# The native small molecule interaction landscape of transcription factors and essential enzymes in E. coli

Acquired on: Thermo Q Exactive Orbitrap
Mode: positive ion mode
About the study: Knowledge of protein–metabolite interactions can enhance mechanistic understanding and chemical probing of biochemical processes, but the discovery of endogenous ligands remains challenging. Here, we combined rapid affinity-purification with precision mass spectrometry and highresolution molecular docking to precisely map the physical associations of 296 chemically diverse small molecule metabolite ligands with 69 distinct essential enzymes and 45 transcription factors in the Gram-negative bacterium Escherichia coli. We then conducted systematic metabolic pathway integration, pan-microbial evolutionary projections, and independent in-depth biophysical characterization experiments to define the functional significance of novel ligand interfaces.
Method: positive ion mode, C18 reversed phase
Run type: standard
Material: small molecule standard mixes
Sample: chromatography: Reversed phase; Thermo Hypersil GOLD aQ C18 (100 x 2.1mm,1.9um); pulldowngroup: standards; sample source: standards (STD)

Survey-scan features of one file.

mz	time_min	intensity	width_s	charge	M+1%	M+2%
408.147	2.74	2.1e5	10	-	-	-
239.000	2.74	2.0e5	6	-	-	-
371.081	2.74	1.6e5	6	-	-	-
220.990	2.74	1.4e5	7	-	-	-
177.022	2.74	1.3e5	7	-	-	-
265.000	2.74	1.2e5	6	-	-	-
199.055	2.74	1.1e5	6	-	-	-
366.920	2.74	1.1e5	7	-	-	-
299.004	2.74	1.1e5	6	-	-	-
394.132	2.74	1.1e5	7	1	22	-
341.047	2.74	1.1e5	4	-	-	-
253.016	2.74	1.1e5	6	-	-	-
207.011	2.74	1.1e5	6	-	-	-
210.961	2.74	1.0e5	7	-	-	-
269.060	2.74	1.0e5	6	-	-	-
280.004	2.74	9.4e4	6	-	-	-
265.998	2.74	9.0e4	6	-	-	-
270.991	2.74	8.6e4	7	-	-	-
291.048	2.74	7.8e4	6	-	-	-
375.102	2.74	6.6e4	4	-	-	-
258.963	2.74	6.6e4	6	-	-	-
253.056	2.74	6.3e4	7	-	-	-
329.097	2.74	5.9e4	4	-	-	-
354.969	2.74	5.7e4	7	-	-	-
283.032	2.74	5.7e4	7	-	-	-
223.028	2.74	5.5e4	6	-	-	-
247.045	2.74	5.3e4	6	-	-	-
406.150	2.74	5.3e4	9	-	-	-
277.032	2.74	5.2e4	6	-	-	-
237.992	2.74	5.0e4	6	-	-	-
255.045	2.74	4.8e4	6	-	-	-
233.998	2.74	4.7e4	6	-	-	-
385.058	2.74	3.8e4	4	-	-	-
229.034	2.74	3.7e4	4	-	-	-
338.925	2.74	3.7e4	6	-	-	-
426.167	2.74	3.6e4	8	-	-	-
212.958	2.74	3.6e4	6	-	-	-
278.102	2.74	3.5e4	17	-	-	-
372.980	2.74	3.1e4	8	-	-	-
350.948	2.74	3.1e4	8	-	-	-
